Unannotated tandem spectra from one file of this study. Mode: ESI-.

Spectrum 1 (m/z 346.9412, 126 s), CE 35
113.0240 16
162.8388 30
193.0352 37
200.9489 46
204.9808 15
228.9394 27
228.9501 18
240.9499 104
242.8909 15
242.9554 15
248.8479 22
254.9816 92
256.9451 999
257.9478 86
258.9607 53
267.0724 29
267.8072 23
267.8999 17
280.0859 26
280.9831 28
284.9400 94
287.0766 30
300.9342 17
301.9482 16
302.8897 62
302.9498 112
303.0095 39
303.9546 13
306.9681 88
310.9422 88
311.8897 20
320.9519 33
328.1150 23
328.1344 98
328.8679 23
329.0862 45

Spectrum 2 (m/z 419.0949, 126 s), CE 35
113.0235 11
161.0448 17
175.0240 36
191.0191 35
205.0347 20
225.0510 26
232.0279 49
233.0312 13
234.0237 26
243.0610 13
286.0562 34
298.9554 15
300.0390 999
306.9250 86
307.0665 26
314.9440 27
316.9867 14
328.0670 25
328.9076 17
328.9494 24
329.0985 22
332.0984 43
340.0669 159
341.0700 28
346.9925 113
347.9966 16
354.9976 19
358.0775 354
359.0807 60
373.0257 25
376.0881 873
377.0914 100
383.9151 49
400.0997 16
401.0819 19
401.9887 32

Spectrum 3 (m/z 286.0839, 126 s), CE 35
85.0369 140
95.0222 135
99.0175 30
103.0127 27
110.0345 40
111.0298 440
113.0344 999
114.0379 37
129.0309 12
157.0285 16
175.0408 352
176.0443 15
180.0375 14
241.9580 11
241.9745 15
242.1370 28
243.0847 20
249.9569 315
250.9615 27
268.1188 17
270.0175 27

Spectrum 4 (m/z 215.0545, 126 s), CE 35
59.0203 36
71.0215 33
79.9658 239
80.9737 159
87.0178 11
89.0337 130
95.9860 17
96.9702 58
101.0349 67
113.0361 42
119.0472 66
125.8860 13
128.0483 13
129.0324 12
129.0687 12
131.0484 31
135.0435 16
136.0906 999
143.0496 51
147.0811 13
149.0605 22
153.1077 13
161.0618 84
170.9923 37
171.1199 14
172.0239 55
173.1106 14
173.1469 49
179.0740 470
180.0774 19
197.1017 18
198.0608 26

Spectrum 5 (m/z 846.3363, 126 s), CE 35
462.9960 96
464.0020 81
644.0819 30
686.0971 45
726.2128 38
746.1213 54
748.3588 999
749.3627 228
801.2744 71
828.3315 41
829.1691 10

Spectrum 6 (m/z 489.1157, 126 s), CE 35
232.0467 31
233.0501 11
234.0417 12
278.0986 15
318.0968 126
319.1003 11
336.1093 184
337.1125 20
368.0839 999
369.0874 110
370.1000 140
371.1033 15
402.0749 45
471.1021 19

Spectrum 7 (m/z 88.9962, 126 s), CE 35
60.9984 999

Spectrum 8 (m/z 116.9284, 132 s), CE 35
59.0133 15
70.0924 12
71.0498 65
73.0293 999
74.0067 932
74.0242 144
98.0239 20
99.0083 249
105.0595 14
110.1509 14
112.9928 16

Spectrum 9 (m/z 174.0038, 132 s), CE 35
93.9599 999
110.9579 25
111.0561 20

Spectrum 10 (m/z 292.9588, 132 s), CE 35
96.9597 142
111.0080 27
113.0237 13
124.0066 15
128.0344 17
129.0188 101
161.9536 47
162.0222 12
163.0428 34
165.0216 22
165.0552 80
173.0086 662
173.9862 74
174.0118 36
180.9115 11
183.8589 67
194.0484 13
195.0659 47
198.0229 14
203.0013 47
213.0768 47
230.9575 134
233.0121 55
234.8588 12
247.8491 27
248.8856 13
248.9392 54
248.9683 999
249.9330 45
249.9717 50
254.8560 21
255.8804 13
255.9307 46
266.9524 36
270.8279 43

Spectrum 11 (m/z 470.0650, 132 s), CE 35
194.9271 169
209.8922 184
210.9001 48
216.9088 56
250.8465 45
254.8560 306
258.0648 956
259.0678 53
283.8926 64
290.0876 40
293.9133 515
325.9031 999
326.9061 64
327.9187 212
337.0363 59
338.0214 203
349.9978 280
351.0337 36
354.0937 64
356.0324 51
366.9295 89
371.7931 52
372.0692 39
372.1002 493
372.7922 255
372.9728 407
373.0380 168
373.1041 40
386.8982 50
389.7705 66
389.9887 115
390.7766 53
390.9958 45
427.0312 37
451.9387 42
453.0102 65

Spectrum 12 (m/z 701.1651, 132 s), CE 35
225.0189 23
253.0172 209
271.0297 21
313.0436 25
331.0561 184
332.0596 16
333.0715 134
345.0731 61
349.0682 47
351.0839 999
352.0876 97
363.0847 39
373.0679 22
403.0512 28
507.1036 754
508.1074 100
525.1161 31
571.3788 42
602.3005 41
603.0533 14
657.1691 111
682.4184 14

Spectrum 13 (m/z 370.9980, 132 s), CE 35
173.0255 15
174.0030 999
175.0070 37
245.9397 13
291.0333 24

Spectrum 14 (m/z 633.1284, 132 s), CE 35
199.0064 41
215.0014 25
260.0230 999
261.0262 58
290.0878 114
291.0912 16
358.8407 50
421.1282 53
454.9808 79
534.2412 21
534.7063 58
534.8174 36
535.0049 25
535.1592 124
536.1634 13
614.7770 16

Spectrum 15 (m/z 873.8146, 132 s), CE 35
379.9717 67
462.1001 120
499.9206 68
580.2334 24
581.2371 56
582.0490 222
582.2404 118
583.0512 26
598.7359 10
608.2547 12
645.6333 29
753.1957 81
774.9594 13
775.1738 843
775.8460 999
776.1770 297
776.8475 160
828.7565 61

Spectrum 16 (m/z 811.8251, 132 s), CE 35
775.8451 999
776.8479 115

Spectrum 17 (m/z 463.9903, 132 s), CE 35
222.9914 38
245.9463 14
260.0244 11
282.0048 23
289.9787 44
290.9813 15
355.9833 18
362.0554 23
366.8882 11
367.0273 12
373.9938 95
374.9959 16
378.0260 240
392.0334 11
401.9891 14
417.9836 999
418.9881 138
419.9984 36
420.0267 19
420.9536 23
422.9905 60
444.9458 14
445.0965 34
445.9478 47
446.9459 88

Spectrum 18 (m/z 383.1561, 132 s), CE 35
113.0354 415
115.0145 24
129.0316 59
157.0294 162
161.0611 138
173.0237 31
174.0035 140
175.0417 281
186.8746 76
193.0538 37
207.1073 999
208.1109 61
247.1061 51
265.1180 27
303.9046 141
305.0074 18
307.1326 40
310.8527 46
310.9292 33
318.9878 20
321.1497 331
322.1513 14
323.1290 613
324.1322 43
328.8844 19
336.9990 18
337.1103 35
346.9104 24
347.1295 36
348.9999 61
365.1160 13
365.1433 627
365.9829 20
366.0941 123
366.1471 58
366.2123 36

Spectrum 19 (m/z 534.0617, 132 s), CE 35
209.8918 20
214.0169 18
260.0229 35
263.0224 30
290.0874 20
325.9033 38
357.9657 17
391.7662 16
412.0788 22
414.7582 25
421.0010 999
421.1269 54
422.0041 101
435.8911 56
436.0329 26
436.0956 23
436.8921 10
442.9126 15
453.8940 35
454.0409 16
515.9861 16

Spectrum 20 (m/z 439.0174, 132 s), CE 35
193.0351 27
222.9914 37
240.0514 51
260.8725 44
282.0054 42
283.9235 26
292.9582 47
294.9739 33
297.9084 20
302.0517 205
306.0707 18
307.9601 24
310.0693 31
312.9851 21
319.0669 727
320.0677 51
323.0367 31
324.0812 129
325.0651 98
340.8958 30
341.0489 999
341.8980 171
342.0447 178
360.0005 22
363.0450 38
381.0496 70
392.9902 87
394.9738 24
395.8506 18
403.9680 24
409.0055 97
420.9054 37
421.0113 64
421.9183 22
422.0011 249
422.0816 200

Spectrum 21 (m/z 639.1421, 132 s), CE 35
254.9813 23
282.0053 17
297.9787 14
298.0420 18
319.0666 999
320.0700 72
341.0482 28
363.8819 30
379.9728 30
433.9837 10
447.9995 11
449.8815 12
456.0288 83
457.0310 12
541.0923 14
558.1669 44
559.1706 32
602.9950 13
610.0154 55

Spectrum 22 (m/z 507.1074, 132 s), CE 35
331.0585 24
333.0742 999
334.0780 100
345.0754 34
351.0865 16
389.0685 12
409.0070 12

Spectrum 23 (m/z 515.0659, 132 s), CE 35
173.0088 252
232.0279 34
260.0230 36
282.0045 13
341.0495 110
341.8982 30
342.0440 88
372.9855 22
395.9375 390
400.0994 52
410.8941 57
417.9192 241
418.1100 999
426.7873 40
435.8449 175
468.9673 20
471.0742 95
472.0763 18
476.9654 53
497.8938 25

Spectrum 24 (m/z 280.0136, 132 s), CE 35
96.9598 999
113.0237 21
124.0070 152
128.0350 43
133.0325 25
147.9380 61
151.0063 14
151.0431 132
152.0016 10
161.0451 23
182.0455 210
183.0485 14
191.9185 36
193.0350 54
199.0608 37
217.1341 45
220.9541 10
220.9754 17
222.9912 23
232.8740 52
233.8732 41
234.8691 217
235.9072 132
235.9180 44
235.9309 10
235.9774 41
236.0010 11
252.8424 16
252.8802 17
254.9658 13
261.9657 55
262.0384 34
264.8739 11

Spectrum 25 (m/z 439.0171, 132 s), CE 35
193.0347 21
232.8742 21
240.0513 26
247.8389 27
253.9184 40
254.9814 33
260.8731 27
262.9837 23
294.9739 44
297.9080 114
302.0517 91
312.8313 21
312.9845 21
319.0665 999
320.0710 99
324.0807 46
325.0653 39
340.8955 144
340.9490 30
341.0487 492
341.0717 24
341.8123 24
341.8980 665
342.0453 68
358.9054 22
359.7612 24
376.7632 96
392.9907 39
395.8491 21
395.8762 71
409.0059 35
420.9061 128
420.9339 35
420.9872 25
422.0010 115
422.0809 63

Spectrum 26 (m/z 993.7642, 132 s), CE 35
619.8712 36
775.8457 265
776.8478 16
873.8125 238
874.8178 31
894.9056 29
895.1243 201
895.7939 999
896.1289 68
896.7952 137
948.7053 51

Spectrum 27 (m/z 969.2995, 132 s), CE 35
388.0547 163
580.2347 979
581.2377 201
606.2515 145
607.2557 34
642.9234 38
660.1912 50
678.2027 146
679.2061 17
704.2169 13
809.3264 81
809.3302 22
810.3321 55
827.3398 498
828.3440 137
853.3193 34
870.5721 17
871.0838 59
871.3299 999
872.3302 214
907.2989 18
925.3098 53
933.7427 12
951.2864 879
951.3984 16
952.2910 238

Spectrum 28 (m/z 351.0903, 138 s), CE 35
113.0351 31
115.0145 89
127.0157 23
157.0291 56
175.0413 999
176.0449 51
193.0532 49
217.0560 15
232.0503 11
289.0839 25
291.0630 455
292.0667 39
307.0960 11
333.0773 148
334.0814 12

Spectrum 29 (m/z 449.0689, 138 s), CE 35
351.0913 999
352.0946 108
358.8981 23
376.9230 12
377.9902 31
403.0204 11
404.0068 72
422.0213 10
431.1354 15

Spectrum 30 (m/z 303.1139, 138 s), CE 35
285.0394 999
286.0204 114

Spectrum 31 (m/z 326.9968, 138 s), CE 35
135.0439 15
207.0356 15
208.9583 14
226.9031 31
229.0195 49
255.0047 999
256.0082 42
267.1617 11
282.0469 17
282.1368 11
282.8803 51
282.9719 90
283.0002 37
283.0780 31
283.9901 27
290.9083 240
291.9115 22
297.0716 11
299.0683 10
309.0064 33
309.0532 17
309.8443 12

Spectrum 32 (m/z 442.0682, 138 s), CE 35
175.0243 15
180.0121 139
181.0362 31
197.0673 12
251.9724 18
260.0232 999
260.8730 179
261.0268 70
267.0442 140
302.0515 14
305.0199 13
308.0220 12
310.0363 14
323.0186 32
323.0399 12
335.8345 15
341.0054 18
343.8604 16
344.0173 13
344.0389 75
344.9067 19
354.0263 22
356.0442 84
380.9734 15
383.1196 12
395.8532 22
396.9601 13
397.0113 14
397.9933 42
398.0184 14
403.9692 13
405.1026 26
423.0853 31
423.9586 19
423.9995 52
424.9145 39

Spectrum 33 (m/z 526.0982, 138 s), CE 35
174.0008 999
175.0043 29
351.0875 339
352.0920 50
389.0380 79
390.0426 39
405.0122 52
406.0152 145
407.0129 187
427.9866 31
428.9116 18
431.0526 82
437.0778 22
446.9297 36

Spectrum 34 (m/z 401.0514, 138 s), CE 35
166.0171 33
173.0084 18
187.9982 22
232.8739 32
236.0594 143
241.9764 30
285.0727 231
286.0758 34
297.9968 40
303.0830 999
304.0864 88
304.1508 22
329.9935 21
330.9942 17
340.0584 18
341.0983 17
355.9964 26
356.9474 26
356.9760 18
357.8659 19
358.0371 65
358.0952 28
374.9852 23
382.9008 24
383.1206 43

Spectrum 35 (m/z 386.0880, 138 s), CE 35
179.8821 54
182.0454 168
191.0190 58
213.0010 35
232.8741 49
238.8911 45
243.8437 116
254.8558 90
264.0265 55
266.0217 49
266.8338 72
288.1194 213
288.8021 94
288.9724 34
289.0672 56
298.0692 170
299.0731 52
303.0712 47
303.8051 58
304.8034 153
305.8029 255
305.9595 39
306.8038 999
321.8132 250
322.8143 85
324.8108 51
340.8949 50
341.0485 404
341.8732 66
343.0276 71
349.9312 43
351.0178 51
367.9418 38
368.0736 90
368.7895 53
369.1886 112

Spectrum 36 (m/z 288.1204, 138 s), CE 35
245.0776 12
253.0827 49
270.1092 999
271.1128 86

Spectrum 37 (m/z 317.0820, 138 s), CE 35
85.0374 68
95.0227 134
99.0180 59
103.0134 21
113.0350 999
114.0389 31
129.0317 14
141.0326 94
153.0101 45
157.0299 17
166.9908 49
175.0413 326
183.9653 14
196.9151 13
211.0212 93
217.0550 14
225.0310 12
227.9219 67
236.1010 13
237.9661 16
244.9620 77
245.9399 38
246.0126 59
248.9255 12
262.9084 13
270.9695 67
272.8525 14
273.9380 41
286.2042 13
298.8546 13
298.9719 12

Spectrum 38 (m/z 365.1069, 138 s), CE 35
113.0339 27
115.0132 16
157.0278 11
174.0018 31
174.0322 15
175.0403 57
189.0206 12
189.0571 13
193.0525 20
270.8529 16
287.0669 20
292.9519 83
293.0147 11
305.0790 999
306.0827 99
315.0644 15
320.9276 16
321.0451 19
333.0765 93
346.9093 11
347.0937 27

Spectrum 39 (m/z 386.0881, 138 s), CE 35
135.0307 12
138.0554 29
179.8819 29
181.0364 190
182.0458 159
202.9650 54
204.9807 92
220.8849 22
222.8816 19
232.8737 38
236.9989 17
238.0830 17
243.8441 82
247.8384 12
254.8560 75
256.0931 29
266.8340 65
267.0731 183
288.1197 132
288.8022 54
298.0694 94
303.8054 34
304.8040 139
305.8030 205
305.9583 12
306.8040 999
321.8135 219
322.8141 128
323.8149 34
323.8884 44
324.8104 82
339.9409 11
341.0486 280
367.1613 12
368.0726 35

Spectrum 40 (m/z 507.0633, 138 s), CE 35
331.0302 24
333.0458 999
334.0491 92
345.0456 34
351.0563 21
389.0357 11
